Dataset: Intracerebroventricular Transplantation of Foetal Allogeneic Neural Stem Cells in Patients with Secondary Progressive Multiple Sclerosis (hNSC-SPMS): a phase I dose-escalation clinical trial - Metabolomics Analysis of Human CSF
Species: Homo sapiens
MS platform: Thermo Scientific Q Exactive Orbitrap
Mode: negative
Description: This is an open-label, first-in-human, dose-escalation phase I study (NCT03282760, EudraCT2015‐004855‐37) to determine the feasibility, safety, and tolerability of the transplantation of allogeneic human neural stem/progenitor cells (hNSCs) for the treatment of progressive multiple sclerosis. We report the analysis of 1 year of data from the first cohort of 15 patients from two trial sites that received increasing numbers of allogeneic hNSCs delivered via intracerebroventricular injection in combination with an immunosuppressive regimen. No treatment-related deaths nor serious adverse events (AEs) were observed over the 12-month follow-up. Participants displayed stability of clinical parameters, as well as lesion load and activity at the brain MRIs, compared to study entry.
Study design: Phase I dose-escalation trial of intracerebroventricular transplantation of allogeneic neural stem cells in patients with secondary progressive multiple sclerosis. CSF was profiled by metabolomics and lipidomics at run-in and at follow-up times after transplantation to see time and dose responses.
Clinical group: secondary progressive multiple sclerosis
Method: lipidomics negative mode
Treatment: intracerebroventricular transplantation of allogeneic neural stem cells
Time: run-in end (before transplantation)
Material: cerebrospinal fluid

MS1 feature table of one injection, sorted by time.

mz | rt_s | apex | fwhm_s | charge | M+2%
426.9069 | 15 | 1.1e5 | 5 | - | -
262.9007 | 15 | 1.1e5 | 5 | - | -
666.5573 | 15 | 1.1e5 | 5 | - | -
632.6426 | 15 | 1.1e5 | 5 | - | -
746.6461 | 15 | 1.0e5 | 5 | - | -
288.9423 | 15 | 1.0e5 | 6 | - | -
378.8429 | 15 | 1.0e5 | 5 | - | -
282.7783 | 15 | 1.0e5 | 7 | - | -
286.7724 | 15 | 1.0e5 | 7 | - | -
840.5162 | 15 | 1.0e5 | 5 | - | -
630.6456 | 15 | 9.8e4 | 5 | - | -
770.6912 | 15 | 9.8e4 | 5 | - | -
282.9489 | 15 | 8.8e4 | 6 | - | -
645.1311 | 15 | 8.6e4 | 7 | - | -
654.6904 | 17 | 1.3e5 | 6 | - | -
540.7694 | 17 | 1.2e5 | 8 | - | -
594.7341 | 17 | 1.2e5 | 6 | - | -
530.7591 | 17 | 1.1e5 | 6 | - | -
576.6811 | 17 | 1.0e5 | 6 | - | -
554.8288 | 17 | 1.0e5 | 6 | - | -
324.9222 | 17 | 1.0e5 | 10 | - | -
636.7208 | 17 | 1.0e5 | 6 | - | -
300.8776 | 17 | 9.7e4 | 5 | - | -
320.8842 | 17 | 9.6e4 | 5 | - | -
470.8022 | 17 | 9.5e4 | 6 | - | -
516.7248 | 17 | 9.1e4 | 6 | - | -
578.8738 | 17 | 8.1e4 | 6 | - | -
326.9192 | 17 | 7.4e4 | 8 | - | -
866.7853 | 18 | 1.3e5 | 5 | - | -
456.7690 | 18 | 1.2e5 | 6 | - | -
564.8138 | 18 | 1.2e5 | 5 | - | -
316.8071 | 18 | 1.2e5 | 9 | - | -
842.8237 | 18 | 1.1e5 | 8 | - | -
498.8421 | 18 | 1.1e5 | 6 | - | -
239.0772 | 18 | 1.1e5 | 10 | - | -
588.9423 | 18 | 1.1e5 | 6 | - | -
578.8481 | 18 | 1.1e5 | 8 | - | -
736.6929 | 18 | 1.0e5 | 6 | - | -
554.8045 | 18 | 1.0e5 | 8 | - | -
412.8444 | 18 | 1.0e5 | 6 | - | -
266.9634 | 18 | 9.7e4 | 11 | - | -
518.9179 | 18 | 9.7e4 | 9 | - | -
449.0306 | 18 | 8.2e4 | 11 | - | -
422.8551 | 19 | 1.3e5 | 10 | - | -
378.9562 | 19 | 1.1e5 | 7 | - | -
430.9697 | 19 | 1.1e5 | 8 | - | -
670.8615 | 19 | 1.1e5 | 5 | - | -
256.8512 | 19 | 1.0e5 | 11 | - | -
354.9116 | 19 | 9.2e4 | 6 | - | -
588.8584 | 19 | 9.2e4 | 6 | - | -
648.9841 | 20 | 1.2e5 | 5 | - | -
391.0720 | 20 | 1.2e5 | 6 | - | -
650.8985 | 20 | 1.2e5 | 5 | - | -
512.9727 | 20 | 1.1e5 | 6 | - | -
673.0287 | 20 | 1.1e5 | 5 | - | -
473.0748 | 20 | 9.9e4 | 5 | - | -
413.0536 | 20 | 9.2e4 | 5 | - | -
194.1030 | 20 | 7.6e4 | 5 | - | -
209.0040 | 22 | 1.3e5 | 8 | - | -
568.8950 | 22 | 1.2e5 | 6 | - | -
985.0098 | 22 | 1.1e5 | 4 | - | -
730.9310 | 22 | 1.1e5 | 5 | - | -
796.8773 | 22 | 1.1e5 | 4 | - | -
836.9478 | 22 | 1.0e5 | 4 | - | -
568.9782 | 22 | 1.0e5 | 6 | - | -
624.8823 | 22 | 1.0e5 | 6 | - | -
619.0206 | 22 | 9.5e4 | 6 | - | -
878.8805 | 22 | 9.5e4 | 4 | - | -
880.9620 | 22 | 9.3e4 | 4 | - | -
706.9684 | 22 | 9.0e4 | 6 | - | -
484.9205 | 22 | 8.9e4 | 5 | - | -
706.8849 | 22 | 8.1e4 | 4 | - | -
674.9428 | 22 | 7.7e4 | 4 | - | -
508.9644 | 23 | 1.2e5 | 6 | - | -
680.9585 | 23 | 1.2e5 | 5 | - | -
598.9552 | 23 | 1.1e5 | 4 | - | -
524.9962 | 23 | 9.9e4 | 6 | - | -
618.9370 | 23 | 9.1e4 | 5 | - | -
762.9618 | 23 | 8.8e4 | 4 | - | -
754.9765 | 23 | 8.4e4 | 6 | - | -
926.9681 | 23 | 8.3e4 | 4 | - | -
442.9928 | 23 | 8.1e4 | 6 | - | -
224.9335 | 23 | 7.7e4 | 5 | - | -
844.9649 | 23 | 7.3e4 | 4 | - | -
688.9189 | 23 | 5.1e4 | 4 | - | -
234.1247 | 23 | 4.9e4 | 63 | - | -
606.9161 | 23 | 4.8e4 | 4 | - | -
396.9717 | 24 | 9.6e4 | 5 | - | -
560.9781 | 24 | 9.0e4 | 5 | - | -
426.9613 | 24 | 8.7e4 | 6 | - | -
262.9294 | 24 | 7.6e4 | 4 | - | -
630.9607 | 24 | 7.4e4 | 4 | - | -
642.9813 | 24 | 7.3e4 | 5 | - | -
516.9519 | 24 | 7.0e4 | 4 | - | -
478.9749 | 24 | 6.9e4 | 4 | - | -
204.9702 | 24 | 6.3e4 | 4 | - | -
236.1401 | 24 | 6.2e4 | 67 | - | -
344.9584 | 24 | 6.1e4 | 4 | - | -
434.9488 | 24 | 5.5e4 | 4 | - | -
151.0503 | 24 | 4.1e4 | 54 | - | -
155.0816 | 24 | 4.1e4 | 55 | - | -
191.0820 | 24 | 4.1e4 | 61 | - | -
227.0410 | 25 | 1.1e5 | 6 | - | -
224.0319 | 25 | 1.0e5 | 22 | - | -
331.0003 | 25 | 6.6e4 | 7 | - | -
724.9845 | 25 | 5.9e4 | 4 | - | -
188.0823 | 25 | 5.6e4 | 66 | - | -
202.0980 | 25 | 4.8e4 | 49 | - | -
179.0818 | 25 | 4.5e4 | 47 | - | -
210.1243 | 25 | 4.3e4 | 61 | - | -
226.0066 | 25 | 3.6e4 | 6 | - | -
147.0554 | 25 | 3.3e4 | 47 | - | -
171.0668 | 25 | 3.1e4 | 44 | - | -
189.0775 | 25 | 2.9e4 | 38 | - | -
232.9654 | 25 | 2.6e4 | 3 | - | -
323.0345 | 25 | 5.9e4 | 15 | - | -
529.0379 | 25 | 4.6e4 | 8 | - | -
463.0125 | 25 | 4.6e4 | 11 | - | -
166.0977 | 25 | 4.0e4 | 49 | - | -
552.9996 | 25 | 3.9e4 | 2 | - | -
162.0664 | 25 | 3.9e4 | 43 | - | -
262.9553 | 25 | 3.2e4 | 2 | - | -
321.1198 | 25 | 2.6e4 | 10 | - | -
179.0929 | 25 | 2.1e4 | 62 | - | -
227.1011 | 26 | 5.4e4 | 7 | - | -
204.1138 | 26 | 5.1e4 | 62 | - | -
173.1036 | 26 | 4.3e4 | 10 | - | -
262.1560 | 26 | 4.3e4 | 62 | - | -
220.1090 | 26 | 4.2e4 | 62 | - | -
301.0058 | 26 | 3.9e4 | 14 | - | -
191.0932 | 26 | 3.3e4 | 44 | - | -
470.9974 | 26 | 3.2e4 | 3 | - | -
263.0954 | 26 | 3.1e4 | 11 | - | -
262.0977 | 26 | 3.0e4 | 11 | - | -
196.1085 | 26 | 3.0e4 | 44 | - | -
235.1200 | 26 | 2.9e4 | 55 | - | -
154.0612 | 26 | 2.8e4 | 8 | - | -
173.0712 | 26 | 2.8e4 | 50 | - | -
282.9581 | 26 | 2.7e4 | 8 | - | -
249.1356 | 26 | 2.7e4 | 49 | - | -
340.9873 | 26 | 2.5e4 | 6 | - | -
543.1198 | 26 | 2.4e4 | 8 | - | -
145.0972 | 26 | 5.0e4 | 10 | - | -
205.1089 | 26 | 4.2e4 | 46 | - | -
141.0658 | 26 | 3.0e4 | 58 | - | -
260.1407 | 26 | 2.9e4 | 61 | - | -
263.1516 | 26 | 2.7e4 | 53 | - | -
259.0828 | 26 | 2.3e4 | 7 | - | -
302.9169 | 26 | 2.0e4 | 7 | - | -
147.0667 | 26 | 1.6e4 | 37 | - | -
381.0095 | 27 | 4.8e4 | 16 | - | -
367.0283 | 27 | 2.2e4 | 8 | - | -
252.1354 | 27 | 2.1e4 | 40 | - | -
270.0788 | 27 | 1.6e4 | 4 | - | -
573.1092 | 27 | 1.5e4 | 4 | - | -
176.9801 | 28 | 3.3e4 | 7 | - | -
258.9841 | 28 | 2.5e4 | 6 | - | -
247.1200 | 28 | 2.3e4 | 40 | - | -
192.9579 | 28 | 2.2e4 | 7 | - | -
178.9775 | 28 | 1.8e4 | 5 | - | -
238.1197 | 28 | 1.8e4 | 40 | - | -
140.0818 | 28 | 1.7e4 | 44 | - | -
480.9854 | 28 | 1.7e4 | 2 | - | -
241.1094 | 28 | 1.5e4 | 38 | - | -
213.1240 | 28 | 2.2e4 | 48 | - | -
273.1360 | 28 | 1.8e4 | 39 | - | -
223.3751 | 29 | 1.8e4 | 4 | - | -
179.1012 | 29 | 1.7e4 | 40 | - | -
204.0774 | 29 | 1.7e4 | 40 | - | -
185.0824 | 29 | 1.6e4 | 38 | - | -
235.1088 | 29 | 1.3e4 | 37 | - | -
217.0980 | 29 | 1.1e4 | 7 | - | -
156.1020 | 29 | 1.0e4 | 3 | - | -
232.1091 | 30 | 3.2e4 | 63 | - | -
287.1516 | 30 | 2.2e4 | 53 | - | -
158.0714 | 30 | 1.5e4 | 44 | - | -
276.1356 | 30 | 1.5e4 | 37 | - | -
165.0772 | 30 | 1.1e4 | 4 | - | -
299.0065 | 30 | 7.4e4 | 24 | - | -
125.0708 | 30 | 3.0e4 | 54 | - | -
276.1718 | 30 | 1.4e4 | 37 | - | -
398.9817 | 30 | 1.3e4 | 9 | - | -
264.1719 | 30 | 1.3e4 | 3 | - | -
242.1397 | 30 | 1.3e4 | 4 | - | -
132.0556 | 30 | 3.2e4 | 47 | - | -
201.0776 | 30 | 1.5e4 | 33 | - | -
199.0977 | 30 | 8.6e3 | 4 | - | -
152.9671 | 31 | 2.4e4 | 9 | - | -
310.9313 | 31 | 1.5e4 | 5 | - | -
167.0897 | 31 | 1.1e4 | 4 | - | -
247.0440 | 31 | 1.0e4 | 3 | - | -
272.1408 | 31 | 1.0e4 | 6 | - | -
150.9878 | 31 | 6.6e4 | 7 | - | -
431.1236 | 31 | 2.0e4 | 40 | - | -
316.9788 | 31 | 1.4e4 | 17 | - | -
230.1044 | 31 | 1.4e4 | 38 | - | -
198.9049 | 31 | 1.3e4 | 4 | - | -
265.1309 | 31 | 1.0e4 | 29 | - | -
225.0617 | 32 | 7.7e4 | 10 | - | -
176.0822 | 32 | 7.1e4 | 58 | - | -
